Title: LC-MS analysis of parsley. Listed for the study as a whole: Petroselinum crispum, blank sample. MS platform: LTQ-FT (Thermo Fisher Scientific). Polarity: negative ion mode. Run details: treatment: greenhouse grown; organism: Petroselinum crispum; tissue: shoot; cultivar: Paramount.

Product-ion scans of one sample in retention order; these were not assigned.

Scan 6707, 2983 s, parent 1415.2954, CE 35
678.5836	999

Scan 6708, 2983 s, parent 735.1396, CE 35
588.7769	11
647.1420	136
648.1574	374
649.1900	999
692.0837	20
692.8802	13
718.2846	13

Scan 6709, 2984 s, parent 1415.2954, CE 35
1253.3802	314
1296.5051	290
1385.5203	999

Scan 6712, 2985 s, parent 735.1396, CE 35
589.3330	15
647.1752	88
648.2790	138
649.2468	999
651.1970	13
693.0703	13
719.4881	10

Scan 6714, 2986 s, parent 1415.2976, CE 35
566.3434	999

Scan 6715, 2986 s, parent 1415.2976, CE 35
399.2880	998
1325.4607	999
1369.2456	679
1384.6122	430
1398.1084	965

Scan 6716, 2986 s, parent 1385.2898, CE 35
673.3959	635
703.0986	282
722.8452	311
731.9424	367
983.9856	182
1173.9358	240
1202.3562	254
1207.8934	999
1253.1559	429
1299.4238	154
1341.0505	537
1352.2299	529

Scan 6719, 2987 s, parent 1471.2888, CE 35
647.3765	202
788.8515	999
1340.2346	220
1384.1611	256
1426.2278	422
1438.0580	484

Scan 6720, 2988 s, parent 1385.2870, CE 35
734.5986	530
1135.5872	181
1190.3040	508
1202.0674	511
1206.2202	999
1207.2271	673
1296.0715	181
1298.8850	324
1352.2197	507
1366.5895	224
1367.3176	222

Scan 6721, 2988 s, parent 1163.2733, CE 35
942.4415	999
953.4183	499
969.7358	290
1038.0605	379
1041.3468	712
1072.5845	736
1144.2595	676

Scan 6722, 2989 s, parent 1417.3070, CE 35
767.5844	650
845.7360	768
929.3494	999
1000.5297	888
1215.3088	441

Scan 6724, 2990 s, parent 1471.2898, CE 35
690.3260	524
703.4373	359
1471.2747	999

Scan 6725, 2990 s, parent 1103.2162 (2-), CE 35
457.2029	400
502.9409	303
614.1998	303
619.0607	271
710.9171	260
840.2487	271
843.2335	689
940.9346	482
942.5360	916
1013.4989	335
1041.2528	400
1059.3650	999
1081.4279	497
1085.2041	443

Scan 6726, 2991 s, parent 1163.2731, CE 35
616.1515	557
665.6241	999
929.5737	360

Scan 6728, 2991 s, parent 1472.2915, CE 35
455.0458	40
545.1440	40
563.2544	40
587.2460	651
605.3109	100
646.6835	105
647.3048	999
734.8483	291
1384.4951	16
1426.4467	88
1438.9115	12

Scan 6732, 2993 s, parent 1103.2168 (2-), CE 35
451.3120	414
493.7843	456
513.4926	456
703.5239	498
711.4794	899
788.8060	393
903.1832	711
926.8381	514
950.3214	836
959.8308	602
983.2585	689
1016.3357	999
1081.2065	644
1094.3268	394

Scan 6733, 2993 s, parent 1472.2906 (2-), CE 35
545.2734	14
569.1338	12
587.2632	523
605.1261	159
647.2481	999
659.1296	10
690.3563	24
691.0773	13
704.1444	14
734.8795	387
1426.3717	87
1427.0066	18

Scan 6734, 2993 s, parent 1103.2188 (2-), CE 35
446.1859	327
449.4534	359
879.3090	326
899.5909	350
923.7168	440
925.2192	999
927.3604	586
941.5740	866
966.4330	331
1043.7852	293
1057.4426	360
1059.1025	937
1084.1951	487
1085.3365	733

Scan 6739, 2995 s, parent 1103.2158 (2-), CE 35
674.1656	476
693.2730	202
695.5846	999
941.2864	202
958.7928	220
977.3201	254
981.6174	254
1023.2793	117
1041.0168	525
1055.6323	441
1058.4768	613
1061.1697	495
1067.5049	239
1085.4556	747

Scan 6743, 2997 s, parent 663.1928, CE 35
386.8912	11
487.3129	24
533.5991	16
545.2031	157
563.1960	70
575.2097	11
601.1268	25
603.4427	28
604.8751	29
605.4784	33
619.1373	999
621.0945	19
645.1312	426

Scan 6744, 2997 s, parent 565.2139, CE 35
227.0412	302
269.0468	386
270.1240	473
271.1909	219
403.1266	26
431.2413	36
432.2919	111
433.1047	106
447.0909	23
504.4587	52
505.2742	28
517.8394	27
520.5059	47
521.2598	999

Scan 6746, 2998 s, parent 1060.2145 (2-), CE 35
495.0643	564
607.3511	736
658.2880	773
716.6050	462
740.3481	676
822.6163	577
871.2894	559
914.2030	519
931.3896	999
959.4923	559
998.6343	558
999.7792	769
1016.5566	965
1024.3818	849

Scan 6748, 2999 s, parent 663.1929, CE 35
545.1968	163
563.2340	63
605.1760	30
619.2186	999
645.2414	391

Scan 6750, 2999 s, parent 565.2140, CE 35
227.0988	337
269.0275	999
270.1231	854
271.1207	805
312.9481	67
415.3152	59
417.1626	115
431.1941	60
433.2569	303
448.7051	66
521.4240	259
537.1735	87
546.4391	70
547.2996	81

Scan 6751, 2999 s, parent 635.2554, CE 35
284.0294	212
285.0936	11
299.0714	999
341.1046	44
459.2053	10
473.2039	45
491.2492	507
503.1525	32
533.2705	300
573.3000	68
575.2142	303
593.1644	295
617.2820	12

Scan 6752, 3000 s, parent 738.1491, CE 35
537.2109	29
561.4632	120
562.3695	31
590.1154	39
617.3801	29
648.1038	310
649.4650	316
650.1921	999
677.4570	26
692.8510	16
693.8991	37
694.9645	32
719.3962	51
720.4203	69

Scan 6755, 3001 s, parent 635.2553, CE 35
284.0891	204
285.0738	12
299.0682	999
341.1095	53
441.1778	16
473.1493	44
491.3137	520
503.1254	20
533.2431	297
573.2311	61
575.1562	320
593.1382	299
617.3488	12

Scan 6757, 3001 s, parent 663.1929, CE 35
395.1806	17
487.4709	58
521.2330	27
534.2432	29
544.7366	30
546.1688	98
564.2957	43
594.3094	23
619.1198	65
620.2090	999
621.2042	17
622.1596	64
645.3266	95
646.1566	330

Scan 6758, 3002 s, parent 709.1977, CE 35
355.4086	75
396.4495	100
531.4240	61
533.3352	999
571.3237	47
576.3640	48
579.2363	54
620.2381	52
647.2255	90
649.4310	147
666.4825	79
681.5334	101
690.4498	47
691.2150	272

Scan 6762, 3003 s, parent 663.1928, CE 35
301.1193	48
328.0960	14
347.1131	23
433.3109	18
487.2106	38
545.3685	37
546.3255	256
564.2145	66
604.0812	41
606.1484	15
619.4630	46
620.2310	999
627.1499	19
646.2195	622
